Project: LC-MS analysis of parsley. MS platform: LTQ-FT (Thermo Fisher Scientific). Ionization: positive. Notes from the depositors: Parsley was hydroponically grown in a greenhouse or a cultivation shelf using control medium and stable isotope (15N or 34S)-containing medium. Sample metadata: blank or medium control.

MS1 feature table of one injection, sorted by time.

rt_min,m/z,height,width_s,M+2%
74.40,921.475,5.7e3,15,-
74.43,552.900,1.5e4,14,-
74.43,327.271,1.3e4,9,-
74.43,502.638,9.8e3,14,-
74.43,789.843,8.0e3,17,-
74.50,1105.747,6.0e3,25,-
74.54,691.103,1.2e4,19,-
74.54,324.207,1.1e4,54,-
74.54,460.739,5.4e3,17,-
74.57,614.319,1.6e4,27,-
74.57,789.832,7.6e3,23,-
74.57,391.284,4.1e3,25,-
74.61,691.131,1.2e4,13,-
74.61,357.245,4.1e3,23,-
74.64,502.622,8.8e3,19,-
74.64,394.921,5.5e3,15,-
74.64,368.595,4.8e3,35,-
74.68,614.309,1.5e4,19,-
74.68,552.881,1.4e4,17,-
74.68,691.094,1.3e4,11,-
74.68,425.298,4.8e3,17,-
74.68,921.455,4.3e3,17,-
74.71,614.296,8.4e3,10,-
74.71,512.273,5.4e3,42,-
74.75,343.266,1.1e4,67,-
74.75,198.185,4.5e3,51,-
74.75,271.188,4.1e3,30,-
74.78,789.861,6.9e3,30,-
74.82,552.915,1.1e4,8,-
74.82,502.651,6.1e3,8,-
74.82,691.144,5.8e3,6,-
74.85,552.906,1.4e4,17,-
74.85,359.261,5.5e3,55,-
74.85,425.315,4.5e3,23,-
74.89,324.207,1.0e4,29,-
74.89,502.643,9.1e3,23,-
74.89,394.936,6.0e3,27,-
74.89,460.756,5.1e3,93,-
74.89,368.608,4.7e3,32,-
74.92,254.089,1.5e4,36,-
74.92,327.271,1.3e4,38,-
74.92,921.488,5.3e3,46,-
74.92,249.206,4.5e3,44,-
74.96,552.887,1.2e4,13,-
74.96,691.106,1.1e4,17,-
74.96,502.627,7.9e3,17,-
74.96,394.924,4.8e3,23,-
75.03,368.603,5.1e3,17,-
75.03,271.188,4.1e3,15,-
75.03,355.230,3.9e3,17,-
75.10,325.255,4.5e3,34,-
75.13,552.897,1.5e4,21,-
75.13,502.636,9.6e3,44,-
75.17,691.121,1.4e4,38,-
75.17,343.266,1.1e4,23,-
75.17,789.849,8.2e3,33,-
75.17,1105.770,6.8e3,34,-
75.27,425.308,5.8e3,32,-
75.27,460.749,5.5e3,38,-
75.27,368.601,5.2e3,19,-
75.27,198.185,5.0e3,74,-
75.27,345.282,3.9e3,21,-
75.31,359.261,6.2e3,102,-
75.31,342.254,4.2e3,21,-
75.38,614.349,1.6e4,11,-
75.38,552.915,1.4e4,11,-
75.38,691.139,1.3e4,30,-
75.38,502.651,9.2e3,9,-
75.38,789.863,7.8e3,30,-
75.42,1382.226,6.6e3,17,-
75.42,325.255,4.2e3,27,-
75.45,394.937,4.8e3,28,-
75.49,425.315,4.1e3,59,-
75.59,502.654,5.1e3,21,-
75.66,614.336,1.4e4,28,-
75.66,691.130,1.2e4,23,-
75.66,921.486,4.7e3,25,-
75.70,368.607,4.8e3,51,-
75.73,691.150,1.3e4,11,-
75.73,502.660,1.0e4,19,-
75.73,789.884,8.1e3,11,-
75.73,425.332,4.8e3,19,-
75.73,368.620,4.7e3,19,-
75.77,254.089,8.5e3,19,-
75.77,512.272,6.0e3,95,-
75.81,249.206,4.6e3,19,-
75.84,552.900,1.3e4,27,-
75.88,552.929,1.2e4,11,-
75.91,614.325,1.3e4,15,-
75.91,691.113,1.1e4,11,-
75.91,345.282,4.0e3,17,-
75.95,343.266,1.1e4,36,-
75.95,789.864,7.8e3,8,-
75.98,614.346,1.4e4,15,-
75.98,691.136,1.3e4,13,-
75.98,552.914,1.2e4,13,-
75.98,324.207,1.1e4,53,-
75.98,1105.792,5.4e3,13,-
76.05,394.931,5.5e3,19,-
76.09,614.313,1.0e4,13,-
76.09,552.884,9.5e3,11,-
76.09,691.098,8.7e3,15,-
76.09,502.623,6.2e3,11,-
76.09,789.823,4.7e3,13,-
76.09,325.255,4.5e3,38,-
76.12,502.631,9.4e3,15,-
76.12,254.089,9.0e3,21,-
76.12,1105.758,5.4e3,17,-
76.16,552.896,1.3e4,13,-
76.16,691.111,1.3e4,11,-
76.16,789.839,6.9e3,17,-
76.16,921.470,4.9e3,13,-
76.16,460.747,4.8e3,15,-
76.16,425.305,4.2e3,9,-
76.19,381.243,1.4e4,142,-
76.19,324.207,9.6e3,13,-
76.23,460.762,4.5e3,55,-
76.27,198.185,5.1e3,70,-
76.30,394.949,4.4e3,15,-
76.30,368.619,3.9e3,13,-
76.34,425.319,4.6e3,55,-
76.37,691.124,1.3e4,17,-
76.41,402.358,1.3e4,17,-
76.41,324.207,9.8e3,30,-
76.41,611.605,3.9e3,97,-
76.44,368.606,4.5e3,53,-
76.47,254.089,7.2e3,25,-
76.51,368.611,4.3e3,25,-
76.55,614.343,1.5e4,28,-
76.55,552.910,1.3e4,34,-
76.55,691.134,1.3e4,34,-
76.55,502.647,9.3e3,36,-
76.55,789.861,7.8e3,25,-
76.55,512.272,6.7e3,81,-
76.62,1348.918,4.9e3,70,-
76.69,502.659,7.7e3,19,-
76.69,328.274,3.9e3,21,-
76.72,614.356,1.3e4,19,-
76.72,614.369,1.3e4,11,-
76.72,552.933,1.1e4,6,-
76.76,921.525,5.8e3,38,-
76.76,327.008,5.0e3,32,-
76.80,329.005,4.5e3,15,-
76.80,383.259,4.2e3,21,-
76.80,376.287,4.0e3,55,-
76.83,691.148,1.2e4,19,-
76.83,460.770,4.9e3,42,-
76.83,368.618,4.7e3,19,-
76.86,254.089,6.1e3,19,-
76.86,325.256,6.0e3,30,-
76.93,502.640,8.7e3,25,-
76.93,394.934,5.3e3,12,-
76.97,324.207,1.1e4,21,-
76.97,342.254,5.1e3,34,-
76.97,460.775,4.0e3,13,-
77.00,329.005,3.9e3,21,-
77.04,552.916,8.9e3,19,-
77.07,552.932,1.1e4,21,-
77.07,502.665,6.9e3,23,-
77.07,502.671,5.1e3,15,-
77.07,614.393,4.5e3,17,-
77.18,614.358,1.4e4,19,-
77.18,691.150,1.2e4,21,-
77.18,789.879,7.5e3,36,-
77.18,1105.823,5.7e3,38,-
77.18,425.326,4.5e3,42,-
77.22,614.370,1.1e4,17,-
77.25,552.906,1.2e4,8,-
77.25,394.934,5.5e3,6,-
77.29,614.315,6.8e3,8,-
77.29,198.185,4.8e3,34,-
77.29,502.628,4.4e3,19,-
77.32,614.326,1.6e4,6,-
77.32,552.895,1.3e4,8,-
77.32,789.840,8.2e3,6,-
77.32,691.101,4.6e3,13,-
77.35,368.601,5.1e3,11,-
77.39,394.936,6.1e3,53,-
77.46,502.655,9.1e3,21,-
77.46,789.877,7.7e3,17,-
77.50,614.354,1.5e4,11,-
77.50,552.920,1.4e4,15,-
77.50,691.147,1.3e4,11,-
77.50,614.364,5.6e3,28,-
77.50,552.930,5.4e3,19,-
77.54,502.663,4.9e3,17,-
77.54,691.156,4.3e3,15,-
77.57,614.318,1.4e4,11,-
77.57,691.105,1.1e4,15,-
77.57,502.619,4.0e3,8,-
77.61,552.902,1.3e4,28,-
77.61,502.635,8.4e3,13,-
77.61,394.930,5.6e3,49,-
77.61,325.255,5.3e3,42,-
77.61,460.749,4.2e3,38,-
77.61,345.282,4.2e3,23,-
77.61,249.206,4.0e3,23,-
77.64,460.761,4.8e3,21,-
77.71,614.335,1.5e4,30,-
77.78,343.266,1.3e4,134,-
